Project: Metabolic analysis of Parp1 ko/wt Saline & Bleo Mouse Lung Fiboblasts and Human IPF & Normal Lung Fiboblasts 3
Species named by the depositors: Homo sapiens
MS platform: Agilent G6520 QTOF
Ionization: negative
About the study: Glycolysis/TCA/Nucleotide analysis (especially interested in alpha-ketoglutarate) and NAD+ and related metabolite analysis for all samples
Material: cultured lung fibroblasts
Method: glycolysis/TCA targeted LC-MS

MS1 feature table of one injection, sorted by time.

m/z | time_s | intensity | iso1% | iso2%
449.095 | 95 | 4.9e2 | - | -
332.917 | 95 | 4.6e2 | - | -
390.822 | 95 | 4.4e2 | - | -
194.907 | 96 | 9.6e2 | - | -
417.069 | 96 | 7.6e2 | - | -
293.176 | 96 | 6.3e2 | - | -
150.932 | 97 | 6.9e2 | - | -
243.179 | 97 | 4.9e2 | - | -
253.216 | 98 | 9.0e2 | - | -
999.009 | 98 | 8.4e2 | - | -
757.983 | 98 | 6.6e2 | - | -
897.024 | 98 | 6.2e2 | - | -
600.527 | 98 | 5.7e2 | - | -
573.487 | 98 | 5.1e2 | - | -
146.026 | 98 | 4.9e2 | - | -
960.983 | 98 | 4.7e2 | - | -
1006.971 | 98 | 4.7e2 | - | -
372.303 | 99 | 9.2e2 | - | -
1007.991 | 99 | 7.6e2 | - | -
209.070 | 99 | 7.0e2 | - | -
621.316 | 99 | 7.0e2 | - | -
311.167 | 99 | 6.5e2 | - | -
984.992 | 99 | 6.3e2 | - | -
601.528 | 99 | 5.4e2 | - | -
235.181 | 100 | 8.7e2 | - | -
286.103 | 100 | 8.0e2 | - | -
305.016 | 100 | 7.5e2 | - | -
337.328 | 100 | 5.3e2 | - | -
171.101 | 100 | 5.1e2 | - | -
978.966 | 101 | 8.2e2 | - | -
387.014 | 101 | 5.3e2 | - | -
129.093 | 102 | 1.0e3 | - | -
461.345 | 102 | 5.2e2 | - | -
994.029 | 104 | 6.3e2 | - | -
195.033 | 104 | 5.1e2 | - | -
989.000 | 104 | 5.0e2 | - | -
136.891 | 105 | 8.9e2 | - | -
316.067 | 105 | 7.2e2 | - | -
288.908 | 105 | 6.6e2 | - | -
339.030 | 106 | 6.6e2 | - | -
327.018 | 106 | 5.9e2 | - | -
116.073 | 106 | 4.7e2 | - | -
152.937 | 106 | 4.5e2 | - | -
263.057 | 107 | 8.2e2 | - | -
325.015 | 108 | 7.7e2 | - | -
487.293 | 108 | 6.2e2 | - | -
173.957 | 110 | 7.6e2 | - | -
439.304 | 110 | 4.9e2 | - | -
249.977 | 110 | 4.5e2 | - | -
1007.999 | 111 | 5.9e2 | - | -
1063.025 | 111 | 5.6e2 | - | -
211.064 | 111 | 4.9e2 | - | -
909.054 | 111 | 4.7e2 | - | -
195.808 | 112 | 7.8e2 | - | -
389.288 | 112 | 7.1e2 | - | -
621.315 | 112 | 6.1e2 | - | -
661.366 | 112 | 5.9e2 | - | -
602.533 | 112 | 5.9e2 | - | -
174.954 | 112 | 5.9e2 | - | -
286.912 | 112 | 5.8e2 | - | -
298.044 | 112 | 5.1e2 | - | -
225.028 | 113 | 7.6e2 | - | -
225.072 | 113 | 5.8e2 | - | -
703.557 | 114 | 6.5e2 | - | -
395.276 | 114 | 5.9e2 | - | -
199.801 | 114 | 5.5e2 | - | -
661.374 | 114 | 5.4e2 | - | -
136.936 | 115 | 7.7e2 | - | -
487.282 | 115 | 5.7e2 | - | -
271.085 | 115 | 5.0e2 | - | -
192.068 | 115 | 4.6e2 | - | -
438.301 | 115 | 4.6e2 | - | -
243.180 | 116 | 5.7e2 | - | -
279.229 | 116 | 4.6e2 | - | -
405.312 | 116 | 4.5e2 | - | -
684.593 | 117 | 6.3e2 | - | -
130.087 | 118 | 7.3e2 | - | -
197.804 | 119 | 5.8e2 | - | -
573.494 | 121 | 8.1e2 | - | -
253.218 | 121 | 8.0e2 | - | -
792.573 | 121 | 7.7e2 | - | -
1080.005 | 121 | 6.3e2 | - | -
683.585 | 121 | 5.9e2 | - | -
958.336 | 121 | 5.3e2 | - | -
195.030 | 121 | 4.5e2 | - | -
572.495 | 122 | 8.3e2 | - | -
173.954 | 122 | 5.2e2 | - | -
394.280 | 122 | 4.6e2 | - | -
396.344 | 123 | 8.5e2 | - | -
243.175 | 124 | 9.4e2 | - | -
308.295 | 124 | 7.7e2 | - | -
374.298 | 124 | 5.6e2 | - | -
684.600 | 124 | 5.4e2 | - | -
1034.990 | 124 | 5.3e2 | - | -
197.810 | 124 | 4.7e2 | - | -
398.328 | 124 | 4.6e2 | - | -
186.972 | 125 | 7.0e2 | - | -
199.170 | 125 | 6.1e2 | - | -
116.073 | 125 | 5.2e2 | - | -
386.816 | 125 | 5.1e2 | - | -
136.893 | 126 | 4.6e2 | - | -
600.534 | 127 | 8.9e2 | - | -
445.200 | 127 | 7.5e2 | - | -
727.602 | 127 | 6.8e2 | - | -
624.577 | 127 | 6.2e2 | - | -
171.102 | 128 | 9.8e2 | - | -
373.061 | 128 | 5.4e2 | - | -
179.055 | 129 | 9.5e2 | - | -
221.156 | 129 | 7.2e2 | - | -
174.989 | 129 | 6.3e2 | - | -
279.232 | 129 | 5.5e2 | - | -
412.339 | 129 | 5.0e2 | - | -
968.992 | 129 | 4.8e2 | - | -
267.108 | 130 | 6.8e2 | - | -
535.519 | 130 | 5.3e2 | - | -
563.547 | 131 | 7.1e2 | - | -
362.291 | 131 | 6.8e2 | - | -
585.342 | 131 | 6.8e2 | - | -
651.601 | 131 | 5.8e2 | - | -
462.344 | 131 | 5.6e2 | - | -
176.988 | 132 | 7.8e2 | - | -
351.227 | 132 | 6.9e2 | - | -
235.178 | 132 | 6.8e2 | - | -
389.291 | 132 | 6.1e2 | - | -
192.958 | 132 | 4.8e2 | - | -
373.305 | 132 | 4.4e2 | - | -
386.817 | 133 | 4.5e2 | - | -
209.069 | 133 | 4.4e2 | - | -
367.336 | 134 | 8.5e2 | - | -
158.126 | 134 | 6.5e2 | - | -
113.021 | 134 | 6.3e2 | - | -
152.933 | 134 | 5.3e2 | - | -
235.180 | 134 | 4.5e2 | - | -
150.011 | 135 | 8.5e2 | - | -
243.180 | 135 | 8.0e2 | - | -
595.540 | 135 | 7.3e2 | - | -
338.330 | 135 | 5.6e2 | - | -
123.012 | 136 | 1.0e3 | - | -
116.971 | 136 | 1.0e3 | - | -
1007.987 | 136 | 8.1e2 | - | -
242.056 | 137 | 9.0e2 | - | -
1080.019 | 137 | 4.8e2 | - | -
305.246 | 137 | 4.7e2 | - | -
174.992 | 138 | 7.2e2 | - | -
351.231 | 138 | 6.3e2 | - | -
727.593 | 138 | 5.8e2 | - | -
352.855 | 138 | 4.9e2 | - | -
367.226 | 138 | 4.5e2 | - | -
92.021 | 139 | 7.8e2 | - | -
187.099 | 139 | 4.5e2 | - | -
428.348 | 140 | 1.0e3 | - | -
999.006 | 140 | 7.8e2 | - | -
429.000 | 140 | 6.3e2 | - | -
317.075 | 140 | 6.0e2 | - | -
305.018 | 141 | 8.5e2 | - | -
151.006 | 141 | 6.1e2 | - | -
221.153 | 142 | 8.1e2 | - | -
284.263 | 143 | 8.8e2 | - | -
390.820 | 143 | 6.5e2 | - | -
354.856 | 144 | 4.6e2 | - | -
142.018 | 145 | 5.7e2 | - | -
1036.063 | 145 | 5.3e2 | - | -
113.020 | 146 | 6.4e2 | - | -
374.294 | 146 | 6.1e2 | - | -
503.965 | 146 | 5.7e2 | - | -
405.312 | 146 | 5.2e2 | - | -
183.003 | 147 | 1.0e3 | - | -
603.958 | 147 | 9.4e2 | - | -
424.787 | 147 | 9.1e2 | - | -
347.007 | 147 | 7.6e2 | - | -
924.045 | 147 | 5.1e2 | - | -
1046.004 | 148 | 9.6e2 | - | -
481.961 | 148 | 8.7e2 | - | -
469.942 | 148 | 7.6e2 | - | -
428.781 | 148 | 6.1e2 | - | -
92.927 | 148 | 6.0e2 | - | -
352.856 | 148 | 5.6e2 | - | -
600.521 | 148 | 5.1e2 | - | -
421.156 | 149 | 9.1e2 | - | -
303.233 | 149 | 8.2e2 | - | -
469.947 | 149 | 7.0e2 | - | -
885.984 | 149 | 6.8e2 | - | -
1005.012 | 149 | 5.6e2 | - | -
261.133 | 149 | 5.5e2 | - | -
716.970 | 149 | 4.5e2 | - | -
116.929 | 150 | 7.8e2 | - | -
426.788 | 150 | 7.7e2 | - | -
422.792 | 150 | 7.6e2 | - | -
248.038 | 150 | 7.5e2 | - | -
394.826 | 150 | 6.0e2 | - | -
703.562 | 150 | 5.2e2 | - | -
242.179 | 151 | 9.7e2 | - | -
737.530 | 151 | 7.5e2 | - | -
572.487 | 151 | 4.7e2 | - | -
882.998 | 151 | 4.6e2 | - | -
197.060 | 151 | 4.6e2 | - | -
241.054 | 152 | 8.3e2 | - | -
766.527 | 152 | 8.0e2 | - | -
263.053 | 152 | 7.6e2 | - | -
305.247 | 152 | 7.4e2 | - | -
840.004 | 152 | 7.3e2 | - | -
756.987 | 152 | 6.3e2 | - | -
709.949 | 152 | 5.9e2 | - | -
303.226 | 152 | 5.7e2 | - | -
729.994 | 152 | 4.6e2 | - | -
271.157 | 153 | 7.1e2 | - | -
249.156 | 153 | 6.0e2 | - | -
449.096 | 153 | 5.9e2 | - | -
273.153 | 153 | 4.9e2 | - | -
969.002 | 154 | 9.4e2 | - | -
362.288 | 154 | 5.5e2 | - | -
994.033 | 154 | 5.4e2 | - | -
258.916 | 155 | 6.9e2 | - | -
171.101 | 155 | 6.7e2 | - | -
234.002 | 155 | 6.0e2 | - | -
960.987 | 155 | 5.5e2 | - | -
303.233 | 156 | 6.2e2 | - | -
197.807 | 157 | 5.8e2 | - | -
135.894 | 157 | 5.7e2 | - | -
1005.005 | 157 | 4.7e2 | - | -
766.535 | 158 | 9.1e2 | 55 | -
435.078 | 158 | 6.9e2 | - | -
746.512 | 159 | 8.1e2 | - | -
314.082 | 159 | 5.1e2 | - | -
1008.992 | 159 | 4.9e2 | - | -
136.934 | 160 | 6.2e2 | - | -
748.525 | 160 | 6.1e2 | - | -
199.167 | 162 | 9.4e2 | - | -
722.512 | 162 | 9.1e2 | - | -
253.215 | 162 | 9.0e2 | - | -
1176.238 | 162 | 7.2e2 | - | -
1006.967 | 162 | 5.0e2 | - | -
194.904 | 163 | 7.9e2 | - | -
603.965 | 163 | 6.3e2 | - | -
193.051 | 164 | 6.9e2 | - | -
750.541 | 164 | 6.2e2 | - | -
249.973 | 164 | 5.8e2 | - | -
723.513 | 165 | 6.1e2 | - | -
1010.018 | 165 | 4.9e2 | - | -
195.808 | 165 | 4.5e2 | - | -
136.893 | 167 | 7.5e2 | - | -
151.048 | 167 | 5.4e2 | - | -
293.176 | 167 | 5.3e2 | - | -
952.026 | 167 | 4.6e2 | - | -
332.909 | 168 | 5.3e2 | - | -
257.925 | 168 | 4.4e2 | - | -
994.023 | 169 | 5.4e2 | - | -
130.089 | 169 | 5.4e2 | - | -
388.821 | 169 | 5.4e2 | - | -
766.539 | 169 | 5.2e2 | - | -
867.003 | 169 | 4.9e2 | - | -
253.219 | 170 | 9.7e2 | - | -
174.992 | 171 | 9.6e2 | - | -
469.943 | 171 | 6.3e2 | - | -
481.963 | 171 | 6.1e2 | - | -
380.988 | 171 | 5.5e2 | - | -
185.153 | 171 | 5.2e2 | - | -
708.000 | 171 | 4.5e2 | - | -
225.080 | 172 | 6.7e2 | - | -
257.927 | 173 | 6.1e2 | - | -
984.995 | 174 | 6.4e2 | - | -
232.923 | 174 | 5.8e2 | - | -
181.003 | 174 | 5.6e2 | - | -
152.933 | 174 | 5.5e2 | - | -
960.984 | 174 | 5.5e2 | - | -
1036.064 | 174 | 5.0e2 | - | -
130.992 | 174 | 4.8e2 | - | -
174.988 | 175 | 7.3e2 | - | -
1034.988 | 175 | 6.6e2 | - | -
305.247 | 175 | 6.0e2 | - | -
176.045 | 177 | 9.9e2 | - | -
199.171 | 177 | 7.4e2 | - | -
286.100 | 177 | 5.3e2 | - | -
257.922 | 178 | 5.6e2 | - | -
271.156 | 179 | 6.8e2 | - | -
311.168 | 179 | 6.4e2 | - | -
766.531 | 179 | 5.0e2 | - | -
1008.004 | 180 | 1.0e3 | - | -
312.907 | 180 | 6.0e2 | - | -
271.153 | 180 | 5.9e2 | - | -
215.034 | 181 | 7.3e2 | - | -
136.891 | 182 | 8.3e2 | - | -
142.020 | 182 | 5.9e2 | - | -
1036.060 | 184 | 4.6e2 | - | -
116.072 | 186 | 6.1e2 | - | -
197.806 | 186 | 5.1e2 | - | -
299.001 | 187 | 8.7e2 | - | -
357.927 | 187 | 8.0e2 | - | -
709.945 | 187 | 6.9e2 | - | -
994.029 | 187 | 6.6e2 | - | -
1007.989 | 188 | 9.9e2 | - | -
136.937 | 188 | 4.6e2 | - | -
332.913 | 189 | 6.1e2 | - | -
330.973 | 189 | 4.7e2 | - | -
130.087 | 190 | 9.1e2 | - | -
311.165 | 190 | 7.1e2 | - | -
234.005 | 190 | 4.8e2 | - | -
195.808 | 191 | 5.8e2 | - | -
253.216 | 192 | 9.5e2 | - | -
242.179 | 193 | 6.3e2 | - | -
138.019 | 194 | 5.1e2 | - | -
223.022 | 195 | 1.0e3 | - | -
235.182 | 195 | 8.8e2 | - | -
262.060 | 195 | 6.6e2 | - | -
357.934 | 195 | 5.6e2 | - | -
709.938 | 195 | 5.1e2 | - | -
286.104 | 195 | 4.7e2 | - | -
413.232 | 196 | 7.0e2 | - | -
299.006 | 196 | 5.5e2 | - | -
209.072 | 196 | 5.4e2 | - | -
479.180 | 197 | 7.8e2 | - | -
305.016 | 198 | 1.0e3 | - | -
174.990 | 198 | 7.7e2 | - | -
279.235 | 198 | 4.7e2 | - | -
347.007 | 199 | 8.1e2 | - | -
130.085 | 199 | 7.3e2 | - | -
280.980 | 199 | 5.6e2 | - | -
984.990 | 199 | 5.1e2 | - | -
329.921 | 199 | 4.5e2 | - | -
269.245 | 200 | 8.7e2 | - | -
999.010 | 200 | 8.6e2 | - | -
982.311 | 200 | 6.5e2 | - | -
1005.012 | 200 | 5.9e2 | - | -
303.230 | 200 | 5.7e2 | - | -
503.965 | 200 | 5.4e2 | - | -
174.953 | 200 | 4.6e2 | - | -
129.091 | 201 | 1.0e3 | - | -
176.988 | 201 | 9.7e2 | - | -
118.969 | 201 | 6.4e2 | - | -
725.517 | 201 | 4.7e2 | - | -
171.101 | 202 | 8.0e2 | - | -
858.976 | 203 | 6.7e2 | - | -
177.040 | 203 | 5.4e2 | - | -
316.060 | 203 | 5.2e2 | - | -
312.906 | 204 | 7.6e2 | - | -
150.932 | 204 | 6.2e2 | - | -
92.927 | 204 | 5.2e2 | - | -
1036.057 | 204 | 4.9e2 | - | -
116.970 | 205 | 9.4e2 | - | -
345.090 | 205 | 6.4e2 | - | -
211.063 | 205 | 4.5e2 | - | -
305.245 | 206 | 5.4e2 | - | -
721.503 | 207 | 5.8e2 | - | -
271.156 | 207 | 5.8e2 | - | -
305.249 | 207 | 5.4e2 | - | -
250.038 | 207 | 5.3e2 | - | -
225.077 | 207 | 5.1e2 | - | -
365.029 | 208 | 5.5e2 | - | -
195.033 | 209 | 4.9e2 | - | -
345.007 | 209 | 4.9e2 | - | -
232.925 | 210 | 6.2e2 | - | -
339.199 | 211 | 7.4e2 | - | -
968.993 | 211 | 6.5e2 | - | -
340.993 | 212 | 5.3e2 | - | -
189.007 | 212 | 4.8e2 | - | -
174.992 | 213 | 9.5e2 | - | -
387.012 | 213 | 4.7e2 | - | -
199.171 | 214 | 6.9e2 | - | -
183.004 | 215 | 7.8e2 | - | -
235.180 | 216 | 9.5e2 | - | -
177.039 | 216 | 6.4e2 | - | -
113.021 | 216 | 6.4e2 | - | -
176.990 | 217 | 6.4e2 | - | -
174.990 | 219 | 9.2e2 | - | -
969.008 | 219 | 5.3e2 | - | -
209.068 | 220 | 5.8e2 | - | -
469.942 | 220 | 5.7e2 | - | -
130.992 | 220 | 5.2e2 | - | -
345.093 | 220 | 5.1e2 | - | -
422.994 | 220 | 4.7e2 | - | -
305.021 | 221 | 8.2e2 | - | -
347.084 | 222 | 4.9e2 | - | -
210.931 | 223 | 1.0e3 | - | -
274.053 | 223 | 8.5e2 | - | -
968.998 | 223 | 7.3e2 | - | -
994.024 | 223 | 6.5e2 | - | -
709.938 | 223 | 6.3e2 | - | -
239.059 | 223 | 5.2e2 | - | -
867.000 | 223 | 5.2e2 | - | -
1010.023 | 223 | 4.8e2 | - | -
299.003 | 224 | 6.9e2 | - | -
1036.072 | 224 | 4.8e2 | - | -
286.101 | 224 | 4.5e2 | - | -
339.325 | 225 | 9.1e2 | - | -
271.084 | 225 | 7.9e2 | - | -
171.100 | 225 | 7.0e2 | - | -
180.998 | 225 | 4.6e2 | - | -
312.907 | 226 | 8.2e2 | - | -
279.233 | 226 | 7.0e2 | - | -
250.034 | 226 | 6.2e2 | - | -
345.086 | 227 | 7.8e2 | - | -
297.153 | 228 | 6.5e2 | - | -
225.079 | 228 | 5.7e2 | - | -
249.974 | 228 | 5.4e2 | - | -
209.068 | 228 | 4.9e2 | - | -
449.097 | 229 | 6.4e2 | - | -
113.022 | 229 | 5.3e2 | - | -
314.905 | 229 | 4.7e2 | - | -
909.059 | 229 | 4.5e2 | - | -
177.036 | 230 | 7.4e2 | - | -
